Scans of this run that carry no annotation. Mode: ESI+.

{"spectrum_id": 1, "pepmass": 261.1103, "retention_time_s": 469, "peakList": [[261.108,100.0],[218.891,17.3],[191.817,13.9],[256.892,13.9],[236.882,13.3],[243.883,11.9],[177.999,11.6],[230.888,11.6],[233.908,11.6],[257.902,11.6],[116.969,10.5],[219.859,9.9],[192.873,9.5],[251.911,9.5]]}

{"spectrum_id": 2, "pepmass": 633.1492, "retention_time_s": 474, "peakList": [[633.152,100.0],[357.070,9.9],[355.070,9.8],[227.038,9.0],[372.105,8.1],[299.086,8.0],[631.439,6.1],[167.055,5.9],[95.048,5.8],[299.062,5.5],[223.059,5.4],[283.052,5.4],[301.054,5.4],[519.300,5.2]]}

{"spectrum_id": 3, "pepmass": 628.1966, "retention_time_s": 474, "peakList": [[225.045,100.0],[223.065,80.1],[355.070,78.2],[371.100,77.9],[267.004,57.3],[299.064,47.4],[297.087,43.3],[372.100,40.2],[356.071,34.0],[167.055,28.3],[281.050,28.3],[285.012,28.3],[207.030,25.5],[149.047,22.4]]}

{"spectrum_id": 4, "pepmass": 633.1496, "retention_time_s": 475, "peakList": [[633.148,100.0],[207.029,8.4],[224.059,8.0],[373.101,7.7],[358.071,7.6],[225.046,6.9],[361.029,6.7],[372.107,6.7],[223.066,6.6],[355.069,6.5],[357.067,5.7],[227.021,5.1],[301.062,4.8],[151.026,4.7]]}

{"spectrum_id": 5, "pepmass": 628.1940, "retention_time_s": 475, "peakList": [[355.070,100.0],[207.033,98.7],[225.045,95.5],[371.105,72.1],[265.020,71.1],[285.008,60.9],[267.003,55.5],[300.059,44.6],[299.063,40.7],[223.067,36.9],[372.104,36.2],[281.052,35.3],[227.029,33.3],[283.035,29.2]]}

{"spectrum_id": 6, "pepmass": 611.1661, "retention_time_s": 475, "peakList": [[355.071,100.0],[371.104,49.0],[299.064,48.2],[609.360,35.0],[285.009,32.5],[357.072,31.4],[266.999,29.3],[225.043,28.5],[356.074,28.1],[372.103,22.7],[223.063,22.4],[300.068,15.5],[445.116,14.7],[429.091,14.6]]}

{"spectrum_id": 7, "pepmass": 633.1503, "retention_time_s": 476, "peakList": [[633.152,100.0],[357.068,11.9],[225.044,7.2],[355.080,6.5],[358.075,5.9],[225.067,5.6],[372.104,5.6],[356.070,4.8],[223.068,4.7],[226.044,4.6],[209.033,4.3],[191.004,4.2],[207.038,4.2],[227.042,4.2]]}

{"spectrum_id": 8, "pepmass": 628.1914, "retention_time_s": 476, "peakList": [[355.071,100.0],[225.045,76.8],[299.065,67.0],[223.066,64.0],[371.105,61.5],[167.058,36.2],[356.073,30.3],[357.074,30.1],[372.107,28.5],[297.091,28.0],[207.031,27.1],[281.048,26.2],[300.064,25.5],[283.029,22.1]]}

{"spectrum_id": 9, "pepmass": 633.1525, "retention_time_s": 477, "peakList": [[633.149,100.0],[357.069,21.9],[373.100,18.5],[372.100,14.0],[300.066,11.2],[264.268,9.4],[374.099,8.8],[301.063,7.9],[265.014,7.6],[337.109,7.6],[358.082,7.6],[630.549,7.6],[419.325,7.5],[485.702,7.2]]}

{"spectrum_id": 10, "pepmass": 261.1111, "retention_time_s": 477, "peakList": [[261.108,100.0],[194.868,19.4],[116.972,17.9],[243.932,17.6],[111.081,15.4],[238.877,15.4],[215.885,15.1],[181.068,14.0],[237.898,12.2],[215.031,11.8],[217.019,11.8],[244.169,11.8],[115.963,11.5],[254.907,11.5]]}

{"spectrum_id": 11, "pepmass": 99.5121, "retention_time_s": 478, "peakList": [[97.010,100.0],[98.008,41.7],[88.005,37.3],[78.998,12.4],[88.997,5.7],[83.996,3.4]]}

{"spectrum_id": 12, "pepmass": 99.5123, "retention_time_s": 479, "peakList": [[97.010,100.0],[88.004,46.1],[98.007,25.9],[78.999,10.1],[89.001,8.5],[79.996,3.8],[83.995,3.0]]}

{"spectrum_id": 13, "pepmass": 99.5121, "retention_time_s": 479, "peakList": [[97.009,100.0],[88.004,74.2],[98.007,32.9],[78.999,17.7],[84.001,6.2],[91.008,4.5],[93.095,4.5],[75.946,3.6]]}

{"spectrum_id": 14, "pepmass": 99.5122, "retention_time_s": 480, "peakList": [[97.010,100.0],[88.004,48.3],[98.006,26.0],[78.999,16.7],[89.000,10.6],[83.997,3.6],[92.946,3.2]]}

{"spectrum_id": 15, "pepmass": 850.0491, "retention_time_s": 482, "peakList": [[807.995,100.0],[850.037,15.6],[809.019,14.9],[246.922,10.1],[523.956,10.1],[319.934,9.1],[245.937,8.8],[543.949,8.6],[193.122,8.4],[328.974,8.1],[236.966,7.3],[391.949,7.3],[133.029,7.1],[228.909,7.1]]}

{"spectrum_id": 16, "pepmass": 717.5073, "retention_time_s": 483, "peakList": [[117.092,100.0],[157.106,94.5],[81.031,86.0],[621.411,82.2],[186.127,77.5],[108.087,51.7],[447.275,41.1],[622.421,39.4],[215.143,36.5],[99.082,33.9],[367.267,29.7],[313.201,27.5],[302.217,25.4],[563.381,25.4]]}

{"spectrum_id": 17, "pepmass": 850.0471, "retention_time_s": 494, "peakList": [[807.997,100.0],[808.996,37.0],[675.958,17.7],[227.928,14.6],[245.937,13.7],[212.910,13.5],[187.944,13.0],[563.957,13.0],[190.902,12.6],[337.109,11.9],[273.166,11.6],[195.996,11.2],[679.551,11.2],[154.001,10.7]]}

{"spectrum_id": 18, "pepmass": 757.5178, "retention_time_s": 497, "peakList": [[757.513,100.0],[505.327,5.6],[273.178,4.5],[309.281,4.2],[157.121,3.9],[130.914,3.8],[513.342,3.7],[108.087,3.6],[150.070,3.5],[184.103,3.4],[275.204,3.4],[677.452,3.4],[467.309,3.2],[149.060,3.2]]}

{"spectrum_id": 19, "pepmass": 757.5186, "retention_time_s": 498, "peakList": [[757.517,100.0],[621.438,4.2],[99.082,3.8],[117.092,3.8],[564.382,3.2],[586.574,3.2],[750.392,3.2],[244.162,3.1],[337.100,2.8],[649.573,2.8],[216.149,2.8],[281.124,2.6],[310.283,2.6],[389.250,2.6]]}

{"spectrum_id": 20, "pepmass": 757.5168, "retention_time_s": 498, "peakList": [[757.518,100.0],[81.032,6.0],[309.280,3.8],[149.058,3.6],[621.415,3.5],[389.251,3.0],[563.369,2.8],[184.072,2.4],[97.059,1.9],[108.084,1.9],[303.806,1.9],[410.231,1.9],[310.279,1.8],[124.082,1.8]]}

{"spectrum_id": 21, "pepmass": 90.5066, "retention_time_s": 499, "peakList": [[89.007,100.0],[87.920,27.1]]}

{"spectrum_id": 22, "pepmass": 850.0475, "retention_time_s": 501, "peakList": [[808.005,100.0],[175.986,14.8],[675.980,12.8],[543.958,12.7],[809.003,12.5],[227.923,11.9],[563.967,11.2],[299.928,10.1],[850.059,9.6],[245.933,9.2],[810.015,7.9],[693.995,7.7],[248.913,7.5],[523.952,6.7]]}

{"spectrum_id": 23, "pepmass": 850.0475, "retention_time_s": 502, "peakList": [[808.002,100.0],[850.051,19.1],[543.964,12.6],[245.939,12.5],[810.033,11.9],[809.002,11.3],[675.971,10.5],[655.977,9.0],[227.930,8.7],[98.105,8.4],[247.934,7.8],[313.906,7.8],[268.127,7.5],[253.990,7.4]]}

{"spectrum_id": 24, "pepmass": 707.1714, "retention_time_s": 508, "peakList": [[707.168,100.0],[355.072,11.5],[267.002,10.5],[285.024,10.2],[225.049,10.0],[301.059,8.5],[300.067,8.4],[373.103,8.0],[356.077,7.8],[361.032,7.4],[365.129,7.3],[371.098,7.1],[270.975,6.8],[374.091,6.7]]}

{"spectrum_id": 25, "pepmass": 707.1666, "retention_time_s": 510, "peakList": [[707.165,100.0],[227.042,13.4],[356.073,11.4],[371.102,10.8],[225.045,9.4],[225.072,9.4],[337.105,9.2],[132.103,8.9],[117.095,8.4],[365.144,8.4],[289.165,8.1],[151.043,7.9],[138.006,7.3],[147.082,7.3]]}

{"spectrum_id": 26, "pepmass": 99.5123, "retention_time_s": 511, "peakList": [[97.009,100.0],[88.004,35.9],[98.006,35.4],[78.999,23.7],[89.001,13.1],[79.997,10.4],[90.002,4.4],[93.003,4.4],[91.987,4.0],[97.057,3.8]]}

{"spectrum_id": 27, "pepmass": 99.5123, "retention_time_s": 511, "peakList": [[97.009,100.0],[88.005,34.5],[78.998,11.8],[79.998,6.1],[83.994,5.7],[87.915,5.4],[89.004,3.4]]}

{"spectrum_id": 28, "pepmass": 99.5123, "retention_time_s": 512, "peakList": [[97.009,100.0],[88.004,83.5],[97.095,8.1],[84.992,7.3],[78.999,6.8],[83.996,6.8],[89.002,5.8],[87.968,5.5],[98.000,5.5],[79.999,5.3]]}

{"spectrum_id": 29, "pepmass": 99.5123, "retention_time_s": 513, "peakList": [[97.010,100.0],[88.005,66.1],[98.007,34.1],[78.999,26.6],[89.001,22.3],[79.995,8.1],[82.060,7.0],[83.996,4.1],[84.992,3.9]]}

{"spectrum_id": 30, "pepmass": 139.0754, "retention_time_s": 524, "peakList": [[139.077,100.0],[116.971,11.7],[79.061,7.6],[125.969,5.8],[98.068,5.1],[121.064,4.9],[126.968,4.4],[119.955,2.1]]}

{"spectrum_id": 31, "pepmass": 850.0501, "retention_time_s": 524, "peakList": [[807.997,100.0],[809.012,23.5],[675.973,20.7],[850.047,19.7],[248.917,16.8],[319.940,10.0],[655.984,10.0],[847.420,9.7],[245.936,9.5],[451.957,9.5],[235.971,9.3],[563.971,9.0],[543.958,7.7],[234.990,7.5]]}

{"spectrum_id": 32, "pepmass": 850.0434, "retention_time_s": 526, "peakList": [[808.001,100.0],[808.996,18.3],[850.049,12.8],[675.992,10.6],[245.938,10.5],[246.924,10.5],[175.991,9.9],[227.928,8.7],[523.953,8.2],[248.919,7.2],[237.105,7.1],[267.120,7.0],[262.255,5.5],[236.959,5.3]]}

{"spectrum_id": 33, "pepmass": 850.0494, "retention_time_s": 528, "peakList": [[807.993,100.0],[245.941,17.6],[808.998,16.7],[850.051,13.8],[563.971,8.9],[227.923,8.5],[246.921,8.4],[234.966,8.0],[337.108,8.0],[433.083,7.0],[619.542,6.8],[409.952,6.6],[655.973,6.6],[675.972,6.6]]}

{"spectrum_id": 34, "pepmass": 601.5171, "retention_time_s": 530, "peakList": [[601.517,100.0],[266.257,4.9],[297.283,4.6],[248.247,4.0],[265.251,3.8],[247.248,3.5],[277.217,3.2],[135.120,3.0],[337.106,2.9],[325.302,2.9],[107.086,2.7],[298.279,2.5],[179.066,2.3],[119.087,2.2]]}

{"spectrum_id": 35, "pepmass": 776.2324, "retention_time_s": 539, "peakList": [[299.064,100.0],[355.072,90.1],[371.103,66.0],[693.991,46.4],[225.042,45.7],[445.118,37.5],[372.099,34.9],[430.093,34.0],[359.032,32.9],[281.053,31.6],[297.086,30.0],[285.013,27.1],[446.115,26.5],[223.062,24.1]]}

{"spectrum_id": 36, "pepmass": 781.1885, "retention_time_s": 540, "peakList": [[781.184,100.0],[693.986,35.4],[281.049,23.2],[285.015,17.9],[447.111,13.6],[225.048,13.1],[356.074,10.8],[286.011,10.1],[779.586,10.1],[297.082,9.9],[372.111,9.2],[227.025,8.9],[300.044,8.9],[429.094,8.9]]}

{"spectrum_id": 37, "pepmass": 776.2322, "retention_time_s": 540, "peakList": [[299.064,100.0],[225.045,72.3],[267.007,61.2],[693.994,55.7],[355.071,54.0],[371.100,48.8],[285.011,38.4],[359.030,32.9],[284.035,29.4],[281.052,28.4],[297.086,26.6],[223.063,25.3],[372.110,22.8],[207.027,22.5]]}

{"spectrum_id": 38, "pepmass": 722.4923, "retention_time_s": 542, "peakList": [[439.206,100.0],[663.455,92.2],[607.398,51.7],[383.140,46.3],[327.075,45.3],[495.274,39.5],[664.460,36.4],[685.438,31.4],[496.266,25.4],[665.452,20.3],[551.326,17.4],[328.086,15.8],[251.048,15.6],[440.217,15.5]]}

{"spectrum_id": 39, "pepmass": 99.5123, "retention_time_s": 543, "peakList": [[97.009,100.0],[88.003,51.2],[98.008,37.2],[78.999,9.6],[83.996,8.4],[88.045,7.4],[94.947,6.0],[88.122,3.6]]}

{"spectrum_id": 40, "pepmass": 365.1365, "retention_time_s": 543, "peakList": [[365.139,100.0],[123.119,5.7],[97.096,5.2],[217.201,5.1],[109.027,4.8],[213.062,4.8],[225.117,4.4],[95.085,4.3],[161.139,4.3],[123.062,4.2],[149.132,4.2],[162.995,4.2],[363.163,4.0],[100.078,3.5]]}

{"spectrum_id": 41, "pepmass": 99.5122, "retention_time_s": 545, "peakList": [[88.004,100.0],[97.008,86.0],[98.007,37.4],[89.001,28.9],[91.006,12.4],[78.999,9.6],[92.948,8.8]]}

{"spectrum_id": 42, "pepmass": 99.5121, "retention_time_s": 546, "peakList": [[97.009,100.0],[89.001,38.5],[98.009,34.5],[88.004,29.9],[79.996,10.4],[78.998,7.5],[88.110,7.3],[97.953,6.2],[88.986,5.2]]}

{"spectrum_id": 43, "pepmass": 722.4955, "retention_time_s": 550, "peakList": [[663.453,100.0],[495.270,73.7],[439.207,58.3],[664.454,55.1],[327.079,32.3],[607.395,29.2],[551.325,24.3],[685.439,23.4],[496.274,17.8],[117.090,17.2],[383.142,15.6],[608.399,15.5],[440.205,12.8],[384.144,11.9]]}

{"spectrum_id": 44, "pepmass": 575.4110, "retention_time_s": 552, "peakList": [[87.044,100.0],[265.257,84.1],[117.092,67.8],[108.086,55.4],[115.072,45.3],[195.146,45.3],[137.106,41.1],[81.030,32.2],[564.384,31.8],[99.079,31.4],[101.058,29.8],[573.400,29.8],[88.048,29.5],[93.067,29.1]]}

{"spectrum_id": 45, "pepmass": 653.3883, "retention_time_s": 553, "peakList": [[653.391,100.0],[337.106,67.1],[338.112,23.4],[636.626,10.3],[311.297,7.7],[632.628,7.6],[264.279,5.8],[228.098,5.4],[153.054,4.7],[633.651,4.6],[137.099,4.5],[210.118,4.4],[463.380,4.4],[282.286,4.3]]}

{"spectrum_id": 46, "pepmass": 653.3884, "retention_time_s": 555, "peakList": [[653.388,100.0],[337.109,99.8],[338.112,22.8],[403.173,9.7],[339.096,9.1],[123.047,8.7],[284.298,7.6],[650.418,7.4],[633.601,6.7],[632.632,6.6],[83.087,6.5],[287.111,6.3],[634.640,6.3],[351.174,5.7]]}

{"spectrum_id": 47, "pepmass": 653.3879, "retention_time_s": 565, "peakList": [[653.390,100.0],[337.107,78.3],[338.106,17.0],[266.286,12.2],[339.106,11.1],[315.138,8.1],[632.637,7.3],[114.139,6.3],[264.247,6.1],[152.069,5.8],[215.188,5.8],[289.864,5.7],[308.963,5.7],[311.897,5.6]]}

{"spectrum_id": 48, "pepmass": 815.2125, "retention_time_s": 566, "peakList": [[299.061,100.0],[285.010,75.2],[225.042,69.9],[239.095,62.4],[356.075,61.5],[149.043,56.1],[415.037,46.3],[355.073,45.4],[344.975,44.2],[283.032,37.0],[221.084,32.8],[250.961,29.0],[357.070,27.8],[300.064,26.9]]}

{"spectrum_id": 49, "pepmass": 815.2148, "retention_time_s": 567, "peakList": [[355.072,100.0],[299.063,62.0],[239.097,30.4],[356.071,29.1],[149.046,19.9],[357.069,18.8],[359.030,16.7],[300.063,16.7],[225.044,16.3],[167.058,16.2],[415.037,15.0],[281.053,13.8],[429.088,11.3],[221.085,10.1]]}

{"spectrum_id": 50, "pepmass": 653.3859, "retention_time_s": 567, "peakList": [[653.386,100.0],[337.107,41.3],[266.283,13.8],[632.622,11.0],[338.108,10.8],[155.036,6.5],[122.032,6.0],[97.068,4.8],[158.063,4.8],[225.035,4.8],[197.080,4.4],[193.163,4.2],[283.958,4.1],[311.150,4.1]]}

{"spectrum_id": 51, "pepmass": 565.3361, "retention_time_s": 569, "peakList": [[565.335,100.0],[282.278,10.3],[310.321,7.3],[97.101,7.3],[265.257,6.0],[199.060,5.6],[149.134,5.3],[121.107,5.2],[137.058,5.2],[263.237,5.1],[119.092,4.3],[241.224,4.3],[155.037,4.3],[328.350,4.0]]}

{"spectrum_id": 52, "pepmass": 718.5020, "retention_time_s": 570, "peakList": [[409.267,100.0],[117.092,85.4],[505.332,81.7],[496.323,79.2],[186.123,74.6],[380.250,74.2],[438.287,73.3],[467.311,53.3],[371.240,50.8],[389.248,50.0],[215.150,49.2],[87.042,46.7],[81.032,44.2],[331.208,44.2]]}

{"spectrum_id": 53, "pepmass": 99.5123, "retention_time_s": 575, "peakList": [[97.009,100.0],[88.004,54.1],[89.004,24.1],[98.006,14.3],[79.002,10.8],[83.998,7.7],[84.949,6.7]]}

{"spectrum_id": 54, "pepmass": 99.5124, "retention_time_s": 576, "peakList": [[97.009,100.0],[98.007,69.1],[88.003,54.3],[85.001,26.9],[83.025,24.6],[79.997,24.0],[78.997,20.0],[96.971,15.4]]}

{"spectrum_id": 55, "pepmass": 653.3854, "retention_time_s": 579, "peakList": [[653.390,100.0],[337.104,37.5],[607.385,7.2],[137.009,6.2],[99.042,6.0],[632.647,5.6],[264.271,5.2],[227.088,4.9],[243.086,4.9],[177.121,4.7],[581.274,4.5],[650.361,4.1],[265.274,4.1],[133.091,4.0]]}

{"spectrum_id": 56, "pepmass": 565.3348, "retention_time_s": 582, "peakList": [[565.337,100.0],[265.251,29.8],[299.307,13.3],[282.278,12.1],[311.300,12.0],[297.282,11.4],[97.068,11.0],[97.100,10.8],[228.208,8.0],[310.315,7.7],[563.398,7.1],[266.261,6.1],[453.209,5.8],[107.088,5.6]]}

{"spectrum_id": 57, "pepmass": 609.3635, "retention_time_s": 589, "peakList": [[609.362,100.0],[411.363,15.0],[310.322,6.9],[199.058,6.6],[141.058,5.7],[268.299,4.9],[225.047,4.7],[253.110,4.7],[200.062,4.5],[254.207,4.3],[202.050,4.2],[297.275,4.2],[245.225,4.1],[405.478,4.1]]}

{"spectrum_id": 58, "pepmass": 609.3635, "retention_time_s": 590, "peakList": [[609.362,100.0],[271.156,6.7],[123.040,6.2],[340.354,4.6],[563.364,4.5],[411.364,4.2],[99.044,4.0],[96.085,3.9],[95.088,3.6],[182.938,3.5],[155.082,3.0],[81.069,3.0],[140.949,3.0],[147.122,2.8]]}

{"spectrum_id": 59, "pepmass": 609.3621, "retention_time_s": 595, "peakList": [[609.363,100.0],[246.074,5.5],[563.364,5.3],[228.096,5.1],[340.364,4.9],[121.067,4.7],[271.126,4.6],[317.173,4.5],[311.293,4.3],[147.064,4.1],[287.044,4.0],[607.303,3.9],[557.894,3.7],[83.085,3.6]]}

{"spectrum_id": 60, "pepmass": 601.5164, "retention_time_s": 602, "peakList": [[601.521,100.0],[256.810,4.3],[206.884,4.2],[380.927,4.0],[353.151,3.8],[93.071,3.7],[140.072,3.7],[189.070,3.5],[310.285,3.3],[265.229,3.2],[564.633,3.2],[211.134,3.2],[319.261,3.1],[411.754,2.8]]}

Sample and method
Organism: Homo sapiens
Mass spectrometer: maXis
Sample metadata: extract: 90% ethanol; treatment: antibiotic use: <1 month; material: stool; cesarean delivery: No; clinical group: rotavirus vaccine responder
Data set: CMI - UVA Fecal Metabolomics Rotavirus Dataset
